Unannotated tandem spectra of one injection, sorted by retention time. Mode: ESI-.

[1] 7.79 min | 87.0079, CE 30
strong (>30%): 87.0076
weak (<5%): 59.0127 72.9919 75.0561

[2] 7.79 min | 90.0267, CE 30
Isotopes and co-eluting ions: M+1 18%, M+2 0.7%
strong (>30%): 90.0268
weak (<5%): 72.0161 88.0111

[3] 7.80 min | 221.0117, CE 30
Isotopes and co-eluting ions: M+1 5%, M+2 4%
strong (>30%): 221.0118
medium (5-30%): 148.9902

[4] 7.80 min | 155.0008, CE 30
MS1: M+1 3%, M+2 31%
strong (>30%): 59.0128
medium (5-30%): 111.0190

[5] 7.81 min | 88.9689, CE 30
strong (>30%): 71.0127 87.0077

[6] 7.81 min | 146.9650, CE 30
strong (>30%): 61.9872

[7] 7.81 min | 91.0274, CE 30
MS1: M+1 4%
strong (>30%): 91.0274
weak (<5%): 50.0024 57.0300 71.0354 73.0167 89.0117

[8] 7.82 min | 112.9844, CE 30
strong (>30%): 68.9946
medium (5-30%): 112.9845
weak (<5%): 112.9875

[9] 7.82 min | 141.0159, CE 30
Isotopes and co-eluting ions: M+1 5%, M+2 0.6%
strong (>30%): 59.0127
medium (5-30%): 141.0198
weak (<5%): 103.9936 112.9868 121.1067

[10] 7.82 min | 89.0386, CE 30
strong (>30%): 71.0127 87.0076

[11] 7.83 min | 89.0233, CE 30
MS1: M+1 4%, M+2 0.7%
strong (>30%): 89.0233
weak (<5%): 68.0233 71.0128 87.0075

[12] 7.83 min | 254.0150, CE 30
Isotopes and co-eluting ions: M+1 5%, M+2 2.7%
strong (>30%): 61.9872

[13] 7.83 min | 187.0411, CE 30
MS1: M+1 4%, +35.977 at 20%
strong (>30%): 187.0412
medium (5-30%): 89.0233 115.0197
weak (<5%): 71.0127 184.9763

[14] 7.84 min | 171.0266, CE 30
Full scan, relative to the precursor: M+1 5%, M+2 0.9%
strong (>30%): 89.0233
weak (<5%): 129.0033

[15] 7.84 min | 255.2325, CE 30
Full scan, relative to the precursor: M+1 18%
strong (>30%): 255.2328
medium (5-30%): 61.9872

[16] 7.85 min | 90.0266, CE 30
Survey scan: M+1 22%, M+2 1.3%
strong (>30%): 90.0267
weak (<5%): 59.9481 70.9422 72.0161 88.0110

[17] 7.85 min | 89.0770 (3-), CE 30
strong (>30%): 71.0129 87.0078 89.0793
medium (5-30%): 89.0766 131.5840 189.8477 267.0737

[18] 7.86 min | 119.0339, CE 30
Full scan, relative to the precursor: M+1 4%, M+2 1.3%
strong (>30%): 61.9872 78.9556 79.9562 85.8831 94.0287 110.8460

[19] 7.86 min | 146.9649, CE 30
strong (>30%): 61.9873

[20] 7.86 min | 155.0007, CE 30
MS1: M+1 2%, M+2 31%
strong (>30%): 59.0128

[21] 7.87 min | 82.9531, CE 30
strong (>30%): 82.9531
weak (<5%): 55.0178 66.9581

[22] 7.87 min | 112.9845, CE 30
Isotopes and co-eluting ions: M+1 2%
strong (>30%): 68.9946
medium (5-30%): 112.9845
weak (<5%): 112.9877

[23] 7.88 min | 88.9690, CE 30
strong (>30%): 71.0127 87.0078 88.9690

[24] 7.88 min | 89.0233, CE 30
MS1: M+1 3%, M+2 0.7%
strong (>30%): 89.0233
weak (<5%): 55.0132 57.0237 71.0127 87.0076

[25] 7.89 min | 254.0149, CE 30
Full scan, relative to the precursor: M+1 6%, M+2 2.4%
strong (>30%): 61.9872

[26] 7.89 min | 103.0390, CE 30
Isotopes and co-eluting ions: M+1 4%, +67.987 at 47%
strong (>30%): 59.0127 103.0391
medium (5-30%): 57.0334 73.0284

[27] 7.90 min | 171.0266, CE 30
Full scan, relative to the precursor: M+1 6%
strong (>30%): 89.0233
medium (5-30%): 129.0034
weak (<5%): 96.9590

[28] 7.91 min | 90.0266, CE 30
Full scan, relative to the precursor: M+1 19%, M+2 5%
strong (>30%): 90.0268
weak (<5%): 61.0808 72.0162 85.9494 88.0112

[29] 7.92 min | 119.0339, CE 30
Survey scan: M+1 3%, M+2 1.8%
strong (>30%): 61.9872
medium (5-30%): 58.0504 79.9563 87.0835 94.0287 116.9479

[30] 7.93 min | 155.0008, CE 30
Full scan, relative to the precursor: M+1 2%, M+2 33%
strong (>30%): 59.0127

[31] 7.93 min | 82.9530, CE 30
strong (>30%): 82.9531
weak (<5%): 55.0178 66.9581

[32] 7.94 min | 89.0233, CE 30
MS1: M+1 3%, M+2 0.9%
strong (>30%): 89.0234
weak (<5%): 71.0127 87.0077

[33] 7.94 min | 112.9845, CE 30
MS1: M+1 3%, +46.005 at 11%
strong (>30%): 68.9946
medium (5-30%): 112.9870
weak (<5%): 112.9838

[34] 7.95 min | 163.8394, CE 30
strong (>30%): 163.8395
weak (<5%): 147.0443

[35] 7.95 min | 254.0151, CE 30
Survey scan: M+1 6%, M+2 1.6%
strong (>30%): 61.9872
medium (5-30%): 217.8496

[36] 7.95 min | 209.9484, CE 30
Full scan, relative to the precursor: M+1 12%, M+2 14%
strong (>30%): 61.9872 209.9486

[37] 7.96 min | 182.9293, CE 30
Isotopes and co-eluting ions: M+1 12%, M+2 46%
strong (>30%): 61.9873 182.9293

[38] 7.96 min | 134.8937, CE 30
strong (>30%): 134.8937
weak (<5%): 99.9247

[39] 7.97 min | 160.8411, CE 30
strong (>30%): 160.8414
weak (<5%): 160.9775

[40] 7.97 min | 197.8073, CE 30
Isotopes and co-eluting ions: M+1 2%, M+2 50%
strong (>30%): 162.8383 197.8075
medium (5-30%): 160.8413

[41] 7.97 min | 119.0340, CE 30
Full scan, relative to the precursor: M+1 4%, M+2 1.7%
strong (>30%): 61.9872
medium (5-30%): 79.9562 94.0288
weak (<5%): 62.9843 66.9387 71.8899 74.0687 89.9711

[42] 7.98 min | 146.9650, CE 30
strong (>30%): 61.9872
weak (<5%): 146.9647

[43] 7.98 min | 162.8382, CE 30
strong (>30%): 162.8386
weak (<5%): 118.9915

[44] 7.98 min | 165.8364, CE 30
strong (>30%): 165.8365
weak (<5%): 166.0170

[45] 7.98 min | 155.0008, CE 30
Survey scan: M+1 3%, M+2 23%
strong (>30%): 59.0127
medium (5-30%): 61.9872
weak (<5%): 58.9834

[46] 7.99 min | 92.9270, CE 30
strong (>30%): 92.9269
medium (5-30%): 65.0134
weak (<5%): 62.9873 64.0053 65.9974

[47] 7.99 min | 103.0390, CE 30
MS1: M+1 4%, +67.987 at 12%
strong (>30%): 59.0127 103.0390
medium (5-30%): 57.0334 73.0284

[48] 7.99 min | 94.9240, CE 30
strong (>30%): 76.9690 94.9241

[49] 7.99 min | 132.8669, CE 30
strong (>30%): 132.8669
medium (5-30%): 132.8991
weak (<5%): 132.8385 132.9687

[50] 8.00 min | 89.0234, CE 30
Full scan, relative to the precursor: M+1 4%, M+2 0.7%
strong (>30%): 89.0233
weak (<5%): 71.0127 75.8844 87.0076

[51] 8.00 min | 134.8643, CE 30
strong (>30%): 134.8645
weak (<5%): 99.9246

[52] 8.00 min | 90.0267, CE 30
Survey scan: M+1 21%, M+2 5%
strong (>30%): 90.0267
weak (<5%): 68.0807 72.0160 79.1056 88.0110

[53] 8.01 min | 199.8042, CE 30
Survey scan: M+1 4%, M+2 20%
strong (>30%): 162.8382 164.8352 199.8044
weak (<5%): 74.0237

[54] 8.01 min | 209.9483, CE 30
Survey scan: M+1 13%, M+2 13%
strong (>30%): 61.9872 209.9485
weak (<5%): 61.9556

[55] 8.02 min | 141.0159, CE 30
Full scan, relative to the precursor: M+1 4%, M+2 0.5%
strong (>30%): 59.0127 141.0196
medium (5-30%): 112.9870
weak (<5%): 125.0326

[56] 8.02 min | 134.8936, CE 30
strong (>30%): 134.8936
weak (<5%): 92.0244 99.9245

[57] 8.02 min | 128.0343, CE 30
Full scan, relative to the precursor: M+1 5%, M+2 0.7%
strong (>30%): 128.0344
weak (<5%): 77.8855 82.0287

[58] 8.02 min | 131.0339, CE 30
strong (>30%): 61.9872 85.0648 87.0441 131.0339

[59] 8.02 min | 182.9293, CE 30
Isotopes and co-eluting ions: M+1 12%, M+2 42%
strong (>30%): 61.9873 182.9293

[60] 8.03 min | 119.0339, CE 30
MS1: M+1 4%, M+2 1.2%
strong (>30%): 61.9872
medium (5-30%): 54.0456 79.9563 85.9867 93.0335

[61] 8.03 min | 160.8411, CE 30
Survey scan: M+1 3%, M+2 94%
strong (>30%): 160.8414
medium (5-30%): 116.9166

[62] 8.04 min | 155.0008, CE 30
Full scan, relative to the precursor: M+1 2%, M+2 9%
strong (>30%): 59.0127
medium (5-30%): 61.9872

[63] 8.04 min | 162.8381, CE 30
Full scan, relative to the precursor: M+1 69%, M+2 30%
strong (>30%): 162.8385
weak (<5%): 103.0025 118.9915

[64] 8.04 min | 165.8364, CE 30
strong (>30%): 165.8365
weak (<5%): 66.0086 106.9799 128.0343

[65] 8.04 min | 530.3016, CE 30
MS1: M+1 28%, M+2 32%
strong (>30%): 255.2327
medium (5-30%): 480.3089
weak (<5%): 242.0795

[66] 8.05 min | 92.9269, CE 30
strong (>30%): 92.9270
weak (<5%): 63.0848 65.0134 65.9974

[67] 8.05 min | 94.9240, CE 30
strong (>30%): 76.9689 94.9240
weak (<5%): 79.9561

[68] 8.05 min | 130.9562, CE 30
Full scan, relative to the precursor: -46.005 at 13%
strong (>30%): 61.9872 87.0441
medium (5-30%): 85.0649

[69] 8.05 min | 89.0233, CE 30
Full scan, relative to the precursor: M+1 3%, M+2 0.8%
strong (>30%): 89.0233
weak (<5%): 55.8971 71.0127 87.0077

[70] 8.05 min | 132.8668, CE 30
strong (>30%): 132.8668
weak (<5%): 132.8990 132.9625 132.9692

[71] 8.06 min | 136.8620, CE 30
strong (>30%): 136.8620 136.8909
weak (<5%): 136.9633 136.9920

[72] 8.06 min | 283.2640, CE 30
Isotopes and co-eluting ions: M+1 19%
strong (>30%): 283.2641
weak (<5%): 92.9271 201.0249

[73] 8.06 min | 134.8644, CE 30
strong (>30%): 134.8646
weak (<5%): 92.0243 99.9246

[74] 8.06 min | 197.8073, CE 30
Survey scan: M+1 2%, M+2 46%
strong (>30%): 162.8383 197.8074
medium (5-30%): 160.8413

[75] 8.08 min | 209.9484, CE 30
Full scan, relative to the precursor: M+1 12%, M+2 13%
strong (>30%): 61.9873 209.9485
weak (<5%): 144.0011

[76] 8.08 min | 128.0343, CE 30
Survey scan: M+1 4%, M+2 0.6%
strong (>30%): 128.0343
weak (<5%): 80.0533 82.0288 89.9083 112.1242 115.1227

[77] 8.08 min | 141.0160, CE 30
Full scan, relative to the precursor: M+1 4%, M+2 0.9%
strong (>30%): 59.0127
medium (5-30%): 141.0197
weak (<5%): 51.7103 112.9868

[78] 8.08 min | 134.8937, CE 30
strong (>30%): 134.8936
weak (<5%): 99.9247

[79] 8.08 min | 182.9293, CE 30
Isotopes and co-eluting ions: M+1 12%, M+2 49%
strong (>30%): 61.9872 182.9293

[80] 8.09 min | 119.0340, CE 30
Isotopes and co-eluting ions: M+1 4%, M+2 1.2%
strong (>30%): 61.9872 79.9562
medium (5-30%): 62.9840 74.9963 94.0288 100.9274

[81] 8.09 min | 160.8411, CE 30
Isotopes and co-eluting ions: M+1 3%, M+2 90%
strong (>30%): 160.8413
weak (<5%): 59.0127 87.0076 116.9166

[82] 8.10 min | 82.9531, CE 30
strong (>30%): 82.9531
weak (<5%): 55.0178 66.9581

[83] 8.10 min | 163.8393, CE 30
strong (>30%): 147.0442 163.8394
medium (5-30%): 72.0080
weak (<5%): 66.0086 91.0542 103.0542

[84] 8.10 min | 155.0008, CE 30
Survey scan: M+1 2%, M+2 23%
strong (>30%): 59.0127

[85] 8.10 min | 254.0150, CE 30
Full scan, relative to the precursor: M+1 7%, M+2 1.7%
strong (>30%): 61.9872
weak (<5%): 217.8495

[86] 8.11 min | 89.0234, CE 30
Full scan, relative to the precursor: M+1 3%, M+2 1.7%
strong (>30%): 89.0234
weak (<5%): 71.0128 87.0078

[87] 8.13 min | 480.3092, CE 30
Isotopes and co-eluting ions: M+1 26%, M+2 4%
strong (>30%): 255.2328
medium (5-30%): 224.0689
weak (<5%): 242.0796 480.3093

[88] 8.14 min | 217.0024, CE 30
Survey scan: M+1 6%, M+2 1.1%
strong (>30%): 59.0127 174.9917 217.0026

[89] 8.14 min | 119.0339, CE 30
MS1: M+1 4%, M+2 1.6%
strong (>30%): 61.9872 79.9562
medium (5-30%): 93.0336 94.0287 97.9663 111.0602 113.0244

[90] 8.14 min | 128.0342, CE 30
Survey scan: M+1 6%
strong (>30%): 128.0343
weak (<5%): 82.0287 84.0443

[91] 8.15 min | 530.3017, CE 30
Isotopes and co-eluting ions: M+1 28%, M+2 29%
strong (>30%): 255.2327
medium (5-30%): 224.0689 480.3094
weak (<5%): 242.0796

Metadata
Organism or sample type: Mus musculus
Instrument: Thermo Q Exactive HF-X Orbitrap
Treatment: fasting 18 h
Material: Liver
Extract: acetonitrile/methanol/water 4/4/2
Method: HILIC negative mode
Genotype: hepatic Pptc7 knockout
Dataset: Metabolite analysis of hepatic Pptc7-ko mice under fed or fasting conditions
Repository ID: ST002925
